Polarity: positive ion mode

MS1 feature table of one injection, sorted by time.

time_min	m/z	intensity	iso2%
4.68	305.984	2.6e1	-
4.68	615.051	1.7e1	-
4.68	289.993	3.5e1	-
4.68	126.955	5.1e0	-
4.69	515.128	7.1e0	-
4.69	156.968	7.1e0	-
4.70	332.156	1.5e1	-
4.71	110.018	1.3e1	-
4.72	557.169	2.2e1	-
4.72	737.888	3.0e0	-
4.74	115.967	1.1e1	-
4.74	112.958	9.1e0	-
4.74	102.015	8.1e0	-
4.74	154.969	5.9e0	-
4.74	139.022	3.0e0	-
4.75	111.986	1.6e1	-
4.76	596.186	1.9e1	-
4.77	169.979	1.7e1	-
4.78	114.966	1.1e1	-
4.79	158.007	1.6e1	-
4.80	186.961	3.9e1	-
4.80	145.933	8.8e0	-
4.80	128.956	3.8e1	-
4.80	578.168	2.4e1	-
4.81	394.201	1.1e1	-
4.81	115.964	8.7e0	-
4.82	758.361	2.3e1	-
4.82	112.015	1.9e1	-
4.82	148.055	9.1e0	-
4.83	171.999	9.1e0	-
4.83	597.171	7.1e0	-
4.83	117.937	7.1e0	-
4.84	854.133	2.6e1	-
4.84	1104.212	1.4e1	-
4.85	1512.450	3.8e1	-
4.85	783.174	3.8e1	-
4.86	798.158	3.6e1	-
4.86	773.773	3.5e1	-
4.86	764.211	1.4e1	-
4.86	211.134	1.0e1	-
